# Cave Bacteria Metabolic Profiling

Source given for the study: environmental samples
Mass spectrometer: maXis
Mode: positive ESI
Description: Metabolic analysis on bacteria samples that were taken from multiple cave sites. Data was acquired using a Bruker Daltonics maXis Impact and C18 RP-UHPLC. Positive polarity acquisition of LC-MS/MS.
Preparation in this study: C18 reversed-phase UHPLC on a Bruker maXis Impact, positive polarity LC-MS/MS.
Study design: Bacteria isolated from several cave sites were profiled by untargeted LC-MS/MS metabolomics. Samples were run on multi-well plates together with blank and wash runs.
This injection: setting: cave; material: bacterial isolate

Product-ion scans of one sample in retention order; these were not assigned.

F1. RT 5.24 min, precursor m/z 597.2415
major, > 50 %: 271.225 | moderate, 15–50 %: 272.229 155.011 | minor, ≤ 15 %: 229.047 98.984 234.974 247.057 407.223 173.023 211.037 116.073 475.710 216.966 123.116 179.173 156.012 97.101 131.100 215.203 213.128

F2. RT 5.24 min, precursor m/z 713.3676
major, > 50 %: 283.147 | moderate, 15–50 %: 440.177 159.091 285.162 311.140 281.130 263.141 298.161 | minor, ≤ 15 %: 102.053 284.148 299.141 473.266 144.077 439.172 357.207 130.063 251.144 438.176 189.088 141.107 696.326 360.191 441.179 153.101 269.130 540.286 329.951 553.260

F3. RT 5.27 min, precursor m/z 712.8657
major, > 50 %: 281.131 | moderate, 15–50 %: 309.126 282.133 438.170 159.092 | minor, ≤ 15 %: 214.053 283.129 310.124 130.065 196.040 225.069 439.166 213.069 403.169 215.140 170.057 86.098 704.333 360.194 288.122 710.325 115.087 311.124 129.102 712.872 556.272 197.129 703.353

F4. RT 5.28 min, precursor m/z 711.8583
major, > 50 %: 281.131 | moderate, 15–50 %: 309.126 282.133 | minor, ≤ 15 %: 438.168 159.091 214.053 225.068 310.129 283.130 196.043 130.065 439.170 213.068 243.181 102.055 253.167 215.138 300.169 86.097 311.124 703.348 129.101

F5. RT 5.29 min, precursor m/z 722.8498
major, > 50 %: 281.131 | moderate, 15–50 %: 309.126 722.847 282.133 159.090 | minor, ≤ 15 %: 438.168 214.054 283.127 310.131 225.068 714.352 213.068 196.043 130.063 86.096 714.831 132.081 215.061 160.094 115.086 215.140 713.844 715.344 311.126 253.162 102.054 243.180 272.174

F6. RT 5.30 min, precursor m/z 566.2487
major, > 50 %: 271.227 | moderate, 15–50 %: 155.011 234.978 272.231 | minor, ≤ 15 %: 309.014 123.117 290.998 173.024 270.822 233.136 231.119 407.195 281.156 240.241 309.222 235.991 327.024 295.190 192.101 281.130 487.176 518.304 307.696 399.810 513.234 95.084 352.190 183.156

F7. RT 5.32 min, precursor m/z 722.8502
major, > 50 %: 281.132 | moderate, 15–50 %: 722.848 309.125 159.090 282.134 | minor, ≤ 15 %: 438.167 196.042 214.053 225.068 213.066 714.836 310.130 141.102 283.129 215.056 102.055 705.823 272.174 439.174 495.739 130.063 86.097 160.094 132.073 215.137 714.336 261.141 652.242

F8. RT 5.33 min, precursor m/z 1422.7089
major, > 50 %: 1422.706 | minor, ≤ 15 %: 1405.688 872.465 84.080 198.129 873.468 1407.695 309.126 121.041 630.295 438.166 313.146 787.368 183.104 855.445 743.357 1406.627 731.294 1020.791 613.275 1404.716 397.203 408.277 341.139 1362.699 197.056 324.120 1236.695

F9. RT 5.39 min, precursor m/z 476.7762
major, > 50 %: 110.072 144.066 353.154 | moderate, 15–50 %: 155.096 225.098 391.174 325.155 197.105 294.238 271.138 159.082 152.088 352.271 131.082 150.063 145.065 101.069 307.148 326.168 370.183 426.211 182.081 266.246 221.104 179.089 335.149 134.078 354.152

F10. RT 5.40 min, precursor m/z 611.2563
major, > 50 %: 285.241 | minor, ≤ 15 %: 229.216 286.243 155.011 230.225 111.118 123.117 309.194 211.204 309.020 117.091 137.128 82.913 580.521 353.220 230.116 266.129 178.066 254.009 315.871 363.716 458.267 285.299 299.144 57.917 104.012 335.210 193.196

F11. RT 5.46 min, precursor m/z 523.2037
major, > 50 %: 271.226 | moderate, 15–50 %: 234.974 173.024 197.183 272.231 | minor, ≤ 15 %: 155.010 324.234 481.184 98.987 235.091 123.117 111.058 195.096 280.135 109.077 109.106 302.136 120.076 95.079 367.273 272.939 457.224 147.053 249.056 160.093 217.209 159.091 280.092

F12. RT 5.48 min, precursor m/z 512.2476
major, > 50 %: 280.145 | moderate, 15–50 %: 308.137 281.147 212.081 | minor, ≤ 15 %: 185.070 110.070 314.132 229.044 217.123 84.086 309.149 219.060 195.057 213.072 407.207 311.688 212.145 251.140 136.083 270.098 108.091 178.977 154.161 149.058 106.047 267.110 330.142 315.002

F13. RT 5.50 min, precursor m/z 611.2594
major, > 50 %: 285.242 | moderate, 15–50 %: 155.010 286.245 | minor, ≤ 15 %: 98.983 234.976 173.020 211.036 156.016 247.051 229.049 309.016 109.101 287.246 421.227 95.088 229.213 280.144 211.207

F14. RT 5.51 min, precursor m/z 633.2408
major, > 50 %: 633.242 285.239 349.003 479.241 330.994 176.994 | moderate, 15–50 %: 195.001 274.965 269.043 251.029 229.147 388.196 326.148 387.197 423.057 393.224 350.002 256.964 487.926 98.983 137.138 548.331 229.213 309.242 110.071 84.044 235.094 337.248

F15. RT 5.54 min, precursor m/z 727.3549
major, > 50 %: 374.159 211.143 | moderate, 15–50 %: 402.152 326.205 183.147 375.162 307.089 116.070 184.150 | minor, ≤ 15 %: 499.202 212.144 327.211 403.163 229.149 261.073 613.286 500.210 289.071 112.074 225.108 725.466 243.132 245.122 351.175 441.729 211.200 374.221 404.142

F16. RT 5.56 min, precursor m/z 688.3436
major, > 50 %: 335.151 363.146 183.149 211.144 | moderate, 15–50 %: 336.149 268.071 326.205 364.146 460.198 | minor, ≤ 15 %: 116.072 250.063 212.149 229.155 184.151 461.196 269.069 286.239 471.284 573.274 545.294 285.239 327.207 574.285 337.154 338.157 279.083 212.082 487.255

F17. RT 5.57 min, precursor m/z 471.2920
major, > 50 %: 471.292 | minor, ≤ 15 %: 281.150 203.053 227.072 257.110 321.691 156.112 413.159 317.225 130.044 169.063 236.073 295.183 116.070 199.104 99.078 129.102 159.094 300.149 398.337 185.051 354.099 259.148 211.140 393.145 112.076 102.057 190.136

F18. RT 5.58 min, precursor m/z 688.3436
major, > 50 %: 335.149 183.149 211.143 363.143 | moderate, 15–50 %: 268.070 336.153 460.197 326.205 364.148 | minor, ≤ 15 %: 116.070 184.153 250.059 229.153 327.207 269.070 212.148 461.199 335.200 285.226 285.249 279.092 622.029 213.142 230.106 337.155 365.150 398.235 540.001

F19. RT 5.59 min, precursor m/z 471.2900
major, > 50 %: 471.291 | minor, ≤ 15 %: 309.231 81.032 203.053 110.071 298.773 100.076 303.218 281.020 271.087 289.088 110.968 130.046 166.168 129.107 310.205 173.098 213.131 427.191 214.148 251.093 150.062 93.043 190.134 201.066 243.073 354.136 136.051

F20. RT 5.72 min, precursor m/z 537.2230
major, > 50 %: 285.241 | moderate, 15–50 %: 286.245 234.976 155.010 | minor, ≤ 15 %: 95.086 129.103 291.010 95.099 98.986 287.238 216.963 333.128 102.054 123.117 178.956 415.275 101.079 321.094 240.135 168.011 295.178 278.079 473.082 261.148 266.109 124.118 199.095 303.070

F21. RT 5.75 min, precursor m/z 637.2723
major, > 50 %: 311.257 | moderate, 15–50 %: 155.009 98.987 237.222 312.257 135.122 229.048 | minor, ≤ 15 %: 290.998 91.058 124.044 635.421 234.971 195.088 77.037 409.180 429.026 219.203 413.063 314.283 203.073 523.849 311.316 313.255 309.007 584.667 290.916 622.311 625.022

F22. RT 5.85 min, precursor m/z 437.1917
major, > 50 %: 437.192 | moderate, 15–50 %: 303.117 285.245 | minor, ≤ 15 %: 268.262 277.128 110.078 185.086 131.068 172.119 120.083 311.074 242.088 177.038 167.118 295.179 155.008 129.104 203.177 358.892 98.985 170.044 325.173 124.998 345.101 354.021 111.119 230.159 172.955

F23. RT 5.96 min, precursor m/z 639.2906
major, > 50 %: 313.271 | moderate, 15–50 %: 314.274 | minor, ≤ 15 %: 257.245 332.169 95.085 553.344 339.218 155.008 103.079 337.242 515.313 337.306 554.349 611.774 315.160 229.056 537.070 243.036 356.129 125.128 553.473 96.090 602.023 239.231 627.698 98.982 126.029 205.163

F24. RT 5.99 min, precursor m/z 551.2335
major, > 50 %: 299.257 | moderate, 15–50 %: 234.978 300.259 | minor, ≤ 15 %: 291.006 310.228 155.010 243.234 137.133 324.217 173.024 251.156 281.144 95.082 82.050 515.227 264.106 82.010 270.963 98.986 123.116 435.231 244.078 85.112 151.149 219.093 109.100 156.840 365.117

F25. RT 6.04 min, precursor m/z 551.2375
major, > 50 %: 299.257 | moderate, 15–50 %: 300.264 155.011 234.977 | minor, ≤ 15 %: 291.005 309.013 173.016 216.971 229.154 97.031 235.991 95.090 286.953 292.189 493.984 219.048 289.917 243.223 290.832 216.996 343.147 250.065 301.271 312.165 189.036 229.061 348.129 109.098

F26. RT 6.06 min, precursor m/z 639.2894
major, > 50 %: 313.273 | moderate, 15–50 %: 314.275 155.011 | minor, ≤ 15 %: 173.022 315.283 234.975 229.047 257.246 109.107 239.237 313.195 384.057 401.052 97.106 81.077 170.070 244.128 311.189 195.994 410.167 85.115 130.072 289.163 207.221 95.085 123.116 98.984 326.231

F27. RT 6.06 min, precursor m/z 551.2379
major, > 50 %: 299.257 | moderate, 15–50 %: 300.262 155.012 291.008 234.975 243.234 | minor, ≤ 15 %: 98.984 110.109 138.162 173.023 167.933 209.042 99.134 437.907 169.043 287.125 273.097 308.136 314.132 136.087 235.975 328.151 140.073 99.114 137.001 421.064 465.096 469.109

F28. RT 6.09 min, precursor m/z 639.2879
major, > 50 %: 313.273 | moderate, 15–50 %: 314.277 155.011 | minor, ≤ 15 %: 299.255 309.014 234.977 173.024 229.045 95.086 315.279 449.264 211.035 151.146 383.051 98.987 157.159 291.006 111.119 247.203 258.255 629.143 229.153 165.130 123.119 176.106 559.424 383.210 384.121

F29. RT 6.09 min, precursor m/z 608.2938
major, > 50 %: 313.274 | moderate, 15–50 %: 314.279 234.977 | minor, ≤ 15 %: 155.011 327.018 309.010 216.063 278.018 300.265 437.187 291.012 529.214 97.100 111.073 170.032 304.147 155.093 505.112 173.018 362.206 427.668 54.953 229.032 242.141 282.275 316.677 397.101 278.931

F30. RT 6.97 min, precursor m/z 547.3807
major, > 50 %: 547.379 | moderate, 15–50 %: 314.262 213.077 493.986 | minor, ≤ 15 %: 162.900 498.029 452.760 109.100 227.144 214.908 417.084 343.220 346.928 135.095 169.058 102.063 313.136 545.343 110.070 151.152 264.849 322.262 323.291 329.962 349.974 98.982 97.897 299.258

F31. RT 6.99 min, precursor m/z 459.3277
major, > 50 %: 459.328 | minor, ≤ 15 %: 326.691 251.090 385.798 319.211 138.047 283.047 148.091 282.122 240.116 263.144 331.078 287.175 451.232 110.068 161.038 199.034 208.112 233.121 192.904 240.175 308.761 98.098 147.082 140.066 159.009 168.036 213.082

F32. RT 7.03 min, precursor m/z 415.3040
major, > 50 %: 415.302 | moderate, 15–50 %: 184.890 | minor, ≤ 15 %: 110.074 203.129 342.717 375.225 129.101 121.104 137.071 201.098 219.142 140.063 285.100 357.205 152.033 185.048 331.225 151.940 245.073 116.070 197.059 192.868 344.817 373.963 119.085 359.254 213.018 310.020

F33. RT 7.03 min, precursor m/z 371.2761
major, > 50 %: 371.278 | moderate, 15–50 %: 327.231 123.114 328.237 | minor, ≤ 15 %: 330.254 251.031 81.068 299.110 270.191 175.139 231.119 314.040 158.020 261.920 346.162 203.172 269.936 184.873 188.067 296.281 182.051 161.066 120.087 248.928 295.289 325.198 254.245 115.055

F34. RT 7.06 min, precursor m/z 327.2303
major, > 50 %: 327.227 | moderate, 15–50 %: 149.021 | minor, ≤ 15 %: 109.099 91.055 95.089 147.114 180.178 94.078 197.062 103.059 111.121 257.142 107.083 119.083 79.054 195.116 210.164 222.981 242.825 113.059 153.097 161.141 156.952 325.273 309.163 271.161 281.047 137.007

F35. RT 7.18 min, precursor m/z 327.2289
major, > 50 %: 327.228 | moderate, 15–50 %: 325.215 190.987 | minor, ≤ 15 %: 147.117 116.980 125.103 262.899 174.102 251.159 280.172 151.108 117.962 135.076 247.034 204.136 161.138 270.054 148.089 255.100 217.195 95.084 230.050 253.113 268.263 191.177 210.219 220.908 284.312

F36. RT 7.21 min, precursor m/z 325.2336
major, > 50 %: 95.089 109.099 182.142 140.992 179.104 185.075 112.118 148.975 81.070 139.110 176.153 323.200 | moderate, 15–50 %: 137.131 175.155 121.098 153.995 244.212 130.107 266.255 177.160 265.237 173.132 186.215 227.180 216.186 270.161 282.111 111.033

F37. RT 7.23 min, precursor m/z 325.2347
major, > 50 %: 93.074 121.098 107.083 175.105 280.281 149.106 136.120 210.121 135.123 163.151 202.164 308.272 223.046 237.101 118.072 323.187 97.096 162.993 277.231 81.069 119.079 134.099 288.220 132.996 121.056 278.169 181.119 195.171

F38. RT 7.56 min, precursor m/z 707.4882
major, > 50 %: 707.491 | minor, ≤ 15 %: 343.227 504.312 347.201 247.211 84.082 321.095 550.092 327.230 343.198 371.200 425.176 292.257 339.815 205.106 209.128 281.137 355.207 390.972 233.129 482.296 392.235 487.224 128.086 356.174 444.135 673.478 291.223

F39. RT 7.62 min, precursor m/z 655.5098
major, > 50 %: 339.250 | moderate, 15–50 %: 337.269 340.250 327.228 | minor, ≤ 15 %: 338.267 341.212 343.230 97.108 329.225 298.145 135.104 338.176 259.840 456.936 189.799 160.081 236.126 342.231 357.147 215.129 317.179 133.088 308.321 328.230 351.246 307.219 337.862 371.177

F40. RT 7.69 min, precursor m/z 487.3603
major, > 50 %: 487.360 | minor, ≤ 15 %: 401.765 184.886 164.931 116.076 305.153 111.965 299.213 441.826 313.252 209.068 213.102 349.246 371.246 262.094 333.230 426.067 485.314 258.886 431.294 323.008 433.265 162.902 218.184 361.824 417.145 328.242 329.251

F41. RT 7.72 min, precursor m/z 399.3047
major, > 50 %: 399.306 | moderate, 15–50 %: 98.965 | minor, ≤ 15 %: 107.046 355.951 224.164 101.023 249.942 175.010 299.269 337.986 185.991 381.834 299.244 361.189 225.109 217.101 267.073 331.223 99.001 152.969 351.329 162.847 190.990 243.079 356.137 395.971 248.132 76.930

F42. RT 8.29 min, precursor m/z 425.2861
major, > 50 %: 425.284 | minor, ≤ 15 %: 114.967 174.981 340.292 387.174 86.096 193.141 243.836 203.169 105.071 245.054 212.151 290.927 164.915 173.130 179.060 172.143 180.993 229.060 301.144 136.063 355.222 199.068 281.179 328.793 199.039 155.036 242.116

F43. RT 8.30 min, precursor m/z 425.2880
major, > 50 %: 425.287 | minor, ≤ 15 %: 93.071 138.120 273.972 81.070 201.057 341.217 159.119 271.130 328.199 241.106 76.028 125.027 150.091 315.183 421.901 423.393 202.108 327.228 233.133 95.087 115.119 236.065 326.911 159.001 196.984 320.132 184.878

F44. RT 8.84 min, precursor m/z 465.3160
major, > 50 %: 465.320 | moderate, 15–50 %: 110.105 299.251 211.024 | minor, ≤ 15 %: 463.297 137.089 421.375 81.073 417.230 147.079 189.047 378.258 327.216 276.236 335.203 377.279 349.301 233.127 284.745 137.138 151.155 260.067 462.387 353.265 363.235 264.946 124.115 164.923

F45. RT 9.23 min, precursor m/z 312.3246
major, > 50 %: 312.326 | moderate, 15–50 %: 310.311 | minor, ≤ 15 %: 223.213 215.115 228.239 244.230 141.053 175.089 215.068 135.076 195.141 213.122 251.178 149.138 98.983 162.139 245.144 102.087 123.112 153.126 268.172 130.122 200.233 229.131 256.760 81.066 181.103 157.102

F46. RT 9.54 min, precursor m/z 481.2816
major, > 50 %: 481.282 | moderate, 15–50 %: 171.005 | minor, ≤ 15 %: 97.106 245.107 184.886 228.230 256.266 273.120 381.201 433.223 436.342 146.913 162.905 367.285 478.333 314.156 423.301 283.254 197.129 192.068 349.104 187.071 263.150 437.674 318.118 320.110 396.966 185.102

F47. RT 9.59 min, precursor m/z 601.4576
major, > 50 %: 601.465 | minor, ≤ 15 %: 190.900 284.816 90.978 146.903 200.098 89.057 501.325 207.137 249.169 330.243 285.803 247.121 267.102 355.000 327.222 398.880 511.564 291.218 305.159 357.063 116.065 431.169 226.955 356.909 540.395 240.834 293.005

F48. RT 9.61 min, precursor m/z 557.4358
major, > 50 %: 557.435 | minor, ≤ 15 %: 184.882 107.963 101.071 106.079 275.097 302.215 555.362 196.875 480.138 162.899 188.913 217.163 194.009 414.935 265.908 107.085 221.118 268.820 244.842 459.305 258.099 262.837 342.780 358.157 389.346 186.897 393.275

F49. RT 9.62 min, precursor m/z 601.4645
major, > 50 %: 601.461 | minor, ≤ 15 %: 233.123 306.241 309.813 487.865 188.023 145.018 198.036 424.263 217.922 331.052 335.116 599.893 248.097 267.114 311.242 337.200 184.886 190.013 177.113 215.937 262.976 128.149 268.820 107.965 265.156 250.973 164.912

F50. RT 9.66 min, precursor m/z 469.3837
major, > 50 %: 469.383 | minor, ≤ 15 %: 162.909 101.075 277.175 109.114 301.152 391.330 321.210 269.110 467.323 183.179 430.291 273.064 292.155 148.985 350.123 198.042 310.223 260.154 150.028 102.066 467.523 439.110 467.689 167.993 284.810 283.030 307.167

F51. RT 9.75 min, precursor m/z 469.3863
major, > 50 %: 469.388 | minor, ≤ 15 %: 95.089 168.060 287.186 286.818 258.134 267.102 308.775 429.154 184.889 270.299 324.220 123.116 466.331 466.525 235.061 134.062 241.856 432.239 257.062 425.241 467.195 327.239 421.304 131.155 179.107 252.030 265.163
